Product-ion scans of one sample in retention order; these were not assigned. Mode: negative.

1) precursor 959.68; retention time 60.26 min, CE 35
794.83	48
869.85	100
875.17	13
914.06	27

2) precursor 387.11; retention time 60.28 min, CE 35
341.17	100
351.08	12
368.76	4
369.43	12

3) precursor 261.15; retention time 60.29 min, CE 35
243.12	100

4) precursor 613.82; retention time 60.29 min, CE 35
236.06	16
303.09	28
316.15	11
330.07	40
357.23	55
425.50	29
496.25	21
515.26	10
518.03	10
524.94	13
530.21	15
539.17	56
550.26	11
551.70	11
553.98	13
555.31	57
565.25	9
566.95	24
569.07	18
576.69	8
578.07	56
578.77	18
582.96	8
587.43	17
591.78	15
595.04	100
596.38	18
597.29	10

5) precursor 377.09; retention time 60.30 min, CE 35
179.20	3
202.91	4
214.92	4
255.15	3
317.08	6
323.61	4
331.28	23
333.02	9
341.16	100
349.15	4
358.71	25
359.59	6
360.34	5
362.34	4

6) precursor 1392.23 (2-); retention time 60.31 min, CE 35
863.55	14
960.64	98
961.33	17
1038.50	26
1056.09	15
1088.63	27
1106.63	58
1121.07	32
1129.56	52
1130.25	50
1203.80	31
1251.94	38
1308.96	26
1309.75	18
1362.56	21
1371.03	99
1373.56	32
1579.84	17
1580.76	40
1658.73	13
1660.23	23
1676.60	34
1786.68	34
1787.73	14
1804.95	100
1805.96	74
1824.00	20
1903.79	19

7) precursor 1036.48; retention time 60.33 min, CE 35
400.46	6
474.41	6
563.23	5
564.40	4
652.33	42
779.68	10
780.82	11
808.36	5
837.67	14
838.52	48
839.60	5
895.51	13
907.43	9
909.53	100
910.61	8
921.14	6
930.69	4
951.91	4
992.49	41
993.65	4
1018.82	6

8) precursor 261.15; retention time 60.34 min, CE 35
243.13	100
245.14	3

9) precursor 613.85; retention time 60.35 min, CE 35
215.29	53
241.29	44
287.99	14
298.95	14
340.92	40
366.94	25
453.21	19
473.06	8
502.50	78
503.31	40
504.71	100
513.35	44
517.30	18
523.94	11
525.81	24
534.62	21
539.28	12
541.16	31
550.00	46
558.33	20
567.24	83
570.26	45
577.36	93
594.80	24
595.50	66
597.94	32

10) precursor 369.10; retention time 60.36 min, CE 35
266.99	4
295.07	4
307.57	3
308.87	4
313.40	5
323.10	100
325.24	6
326.22	3
333.16	8
341.33	4
350.47	12
351.30	39

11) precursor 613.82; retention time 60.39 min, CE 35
243.08	9
317.39	10
361.22	23
389.44	10
401.25	7
430.83	14
433.48	8
503.35	22
507.39	8
511.13	21
517.01	10
536.73	11
539.97	12
542.03	11
553.67	40
567.44	44
568.37	15
569.12	11
570.96	34
575.90	33
578.52	14
581.62	16
590.05	33
594.26	10
595.26	100
596.12	29

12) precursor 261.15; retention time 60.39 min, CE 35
243.13	100
245.11	4

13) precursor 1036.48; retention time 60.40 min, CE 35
469.25	8
489.50	42
519.09	12
529.85	5
563.22	22
575.04	10
586.29	4
652.53	11
678.14	6
721.25	4
726.72	3
780.71	17
801.61	18
838.55	67
839.58	23
907.49	8
909.46	100
931.50	28
976.48	18
992.68	39
1018.55	14

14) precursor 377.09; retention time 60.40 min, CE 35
121.26	3
161.01	4
197.15	5
214.99	6
274.79	4
281.04	4
317.06	6
331.20	19
333.07	3
335.06	4
339.13	5
341.22	100
343.22	3
344.31	4
346.24	11
347.96	5
358.35	15
359.16	13
362.13	7

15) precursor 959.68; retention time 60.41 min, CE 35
529.01	100
776.11	41
859.71	12
894.87	42
897.35	22
899.17	49

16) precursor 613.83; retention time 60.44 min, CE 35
406.43	15
431.23	11
447.78	25
460.71	16
462.03	16
462.69	30
485.31	20
523.71	14
525.11	51
528.96	40
545.19	18
559.25	19
567.04	52
568.18	65
569.95	11
576.28	14
578.38	100
585.85	19
595.67	51
596.50	38
604.91	43

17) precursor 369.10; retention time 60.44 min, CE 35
323.19	100
325.12	6
332.69	8
341.29	6
351.23	29
353.48	4

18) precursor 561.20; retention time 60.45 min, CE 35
175.05	10
358.12	8
378.30	11
398.12	11
415.30	10
417.16	9
425.13	13
439.39	15
457.38	16
459.13	6
463.02	5
464.42	12
471.15	8
473.38	18
500.70	7
501.76	5
502.93	32
503.93	8
512.53	15
515.20	50
517.05	19
517.78	15
522.70	26
523.98	9
525.13	31
533.55	21
542.89	100
543.89	10

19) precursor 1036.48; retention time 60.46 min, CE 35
469.20	7
489.18	5
652.36	22
660.56	5
683.50	8
722.44	8
731.32	10
820.56	8
826.52	12
838.42	100
839.53	7
874.55	14
891.51	6
909.60	99
910.52	13
931.43	18
946.17	4
966.57	11
989.89	8
992.24	25
1018.20	13

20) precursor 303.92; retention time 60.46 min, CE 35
213.78	8
241.13	4
242.90	3
259.08	3
260.13	3
267.96	46
285.19	100
286.21	20

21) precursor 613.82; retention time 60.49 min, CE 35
297.42	11
349.33	13
425.05	13
434.22	18
473.28	28
517.61	51
523.26	13
523.96	24
540.28	25
542.19	10
546.32	54
555.16	19
555.77	11
567.07	90
568.21	30
570.55	73
572.36	38
578.04	11
584.06	35
587.21	18
589.03	16
596.14	100
598.83	12

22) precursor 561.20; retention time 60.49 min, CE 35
159.18	8
162.90	11
305.09	33
381.52	13
402.31	15
459.39	31
469.71	11
470.85	6
473.13	86
477.45	28
485.52	69
489.13	24
497.17	47
502.26	38
513.94	11
515.01	100
518.84	35
524.39	32
525.27	48
538.99	8
543.00	100
543.89	50

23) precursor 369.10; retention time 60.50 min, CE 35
295.23	3
313.35	4
323.22	100
325.30	8
350.44	8
351.23	39

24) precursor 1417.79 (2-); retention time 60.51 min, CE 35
1195.72	3
1294.78	20
1295.51	14
1330.28	100
1331.03	13
1375.04	9
1387.11	28
1387.99	7
1395.69	41
1396.32	26
1400.41	8

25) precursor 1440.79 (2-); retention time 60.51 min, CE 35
1988.30	100

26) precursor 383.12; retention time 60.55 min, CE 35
293.14	15
302.33	5
303.30	8
321.32	3
323.13	36
337.15	16
339.16	9
341.22	100
347.03	6
355.47	4
365.14	32

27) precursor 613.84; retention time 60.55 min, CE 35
196.39	15
225.18	15
243.80	22
271.33	14
283.99	7
314.83	7
400.95	7
434.89	10
472.29	16
484.13	7
511.93	24
515.20	9
523.43	10
526.29	11
529.43	11
541.98	15
549.98	9
553.64	19
556.05	12
564.44	13
566.95	88
567.85	67
570.33	18
577.18	8
579.02	19
593.30	22
595.16	100
596.46	24

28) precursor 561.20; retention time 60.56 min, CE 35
314.96	25
334.36	5
337.12	7
337.86	11
363.38	36
380.24	7
411.15	27
412.15	11
443.11	16
459.30	10
465.15	24
471.10	47
475.67	17
485.04	10
488.08	12
490.38	12
500.58	10
501.37	31
515.25	87
516.11	29
517.15	26
523.21	17
525.12	23
526.15	22
533.28	19
541.23	12
542.99	100

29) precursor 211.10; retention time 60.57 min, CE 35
167.05	100
193.12	17

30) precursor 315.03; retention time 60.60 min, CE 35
235.13	100
236.13	4
297.08	14

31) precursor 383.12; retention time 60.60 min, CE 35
262.93	7
293.11	4
302.33	12
303.52	4
315.32	4
323.17	25
337.01	14
339.29	16
341.24	100
347.23	3
353.20	7
365.18	17
365.88	5

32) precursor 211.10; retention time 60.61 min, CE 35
167.13	100
193.12	20

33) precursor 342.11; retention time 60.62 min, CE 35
112.90	6
119.20	26
131.07	12
143.88	6
149.15	11
155.10	9
156.07	4
161.39	7
179.27	18
180.04	32
184.33	6
199.12	19
246.04	8
251.87	8
260.16	6
271.09	10
279.46	17
283.86	5
296.31	15
297.35	17
299.20	12
305.89	24
306.56	13
323.24	100
324.32	50
325.45	39
327.27	6
337.13	13

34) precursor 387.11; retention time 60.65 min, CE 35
341.14	100
350.31	4
351.20	6
352.16	4
369.24	17

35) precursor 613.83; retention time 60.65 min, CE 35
247.01	10
271.55	9
341.45	6
347.01	49
366.41	8
371.48	10
400.36	7
431.35	5
432.33	10
442.27	7
455.56	9
459.08	9
471.49	11
493.86	21
500.15	14
505.07	39
525.09	11
527.61	19
552.82	35
570.32	18
575.20	4
577.52	44
595.99	100
596.60	9
597.31	15
604.57	20

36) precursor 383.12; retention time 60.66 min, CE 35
263.13	5
293.13	12
303.18	4
310.95	5
323.06	45
337.33	8
339.16	10
341.19	100
347.14	4
365.24	12
367.27	4

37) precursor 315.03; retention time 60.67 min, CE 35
235.09	100
236.12	5
270.87	3
297.33	13

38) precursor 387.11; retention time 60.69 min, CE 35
341.14	100
345.24	3
351.31	7
368.43	4
369.32	13

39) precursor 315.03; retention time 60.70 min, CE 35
235.12	100
236.10	6
253.23	3
297.08	18

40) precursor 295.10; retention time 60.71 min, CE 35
100.93	15
113.01	47
126.97	48
131.05	30
132.96	10
143.01	38
144.73	8
147.23	10
150.94	14
154.94	8
160.92	42
169.10	30
175.10	16
181.20	9
183.03	8
200.83	8
207.24	13
234.16	9
234.96	14
247.15	7
249.15	36
251.31	21
253.25	19
259.25	52
266.17	15
277.20	100
279.09	46
295.31	11

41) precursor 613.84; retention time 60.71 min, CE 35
307.14	7
359.25	24
367.23	14
395.47	7
402.29	24
429.39	11
470.63	15
512.94	10
516.20	17
529.36	7
541.51	6
544.41	100
549.60	58
551.46	30
554.01	25
556.74	9
565.19	14
567.11	44
567.96	54
570.23	33
575.44	10
577.23	15
583.48	8
591.85	8
595.07	48
597.06	13

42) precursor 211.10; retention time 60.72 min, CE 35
167.02	100
193.13	15

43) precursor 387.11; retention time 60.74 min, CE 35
341.14	100
351.15	12
352.16	3
369.15	9

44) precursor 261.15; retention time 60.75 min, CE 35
243.12	100

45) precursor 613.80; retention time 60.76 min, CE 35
207.02	18
245.32	7
247.06	8
283.13	16
361.14	16
412.03	10
416.93	10
455.50	8
474.14	8
490.18	10
495.08	14
512.31	10
516.29	8
527.24	9
533.33	7
545.70	13
546.85	31
548.88	12
550.10	21
552.01	13
558.84	13
565.85	14
566.80	16
567.87	51
575.18	7
594.77	13
595.59	100
596.26	33

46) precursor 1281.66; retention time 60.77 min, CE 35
992.58	4
1233.75	100
1245.67	21
1263.53	27

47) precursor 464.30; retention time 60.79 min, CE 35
172.93	5
220.91	5
261.38	9
322.03	8
360.19	4
360.99	4
369.36	7
384.60	6
385.46	13
391.93	11
400.39	3
402.56	45
403.51	6
405.38	5
407.15	5
418.06	18
419.12	5
420.35	19
426.38	8
427.21	6
428.14	100
429.17	9
445.79	17
446.73	22

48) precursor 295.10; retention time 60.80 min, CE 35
96.99	20
100.78	20
109.00	11
113.01	20
124.26	8
127.02	24
131.07	11
132.91	10
143.00	37
150.97	21
161.09	20
168.96	10
174.86	11
190.94	15
194.93	8
197.24	8
199.06	17
203.03	10
204.94	11
215.25	8
217.09	28
235.08	49
239.11	10
249.10	19
251.25	41
252.71	8
259.47	8
277.16	100

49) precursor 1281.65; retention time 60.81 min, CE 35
929.65	16
935.90	5
1010.66	4
1227.72	3
1233.61	100
1245.66	43
1263.62	45

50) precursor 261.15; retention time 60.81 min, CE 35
243.15	100

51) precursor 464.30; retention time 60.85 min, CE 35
169.82	5
243.20	4
281.01	4
284.29	3
335.33	3
347.96	5
350.10	5
364.18	5
369.35	4
375.94	6
384.04	8
400.42	9
402.39	100
405.59	7
418.11	12
420.25	60
421.48	5
426.35	7
428.29	29
429.27	13
435.29	3
436.09	10
442.05	5
443.71	4
444.36	5
446.37	47
455.34	7

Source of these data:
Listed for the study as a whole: food metagenome, blank sample
Mass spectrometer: LTQ-FT (Thermo Fisher Scientific)
Sample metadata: organism: food metagenome; food: Lactic acid bacteria beverages
Dataset: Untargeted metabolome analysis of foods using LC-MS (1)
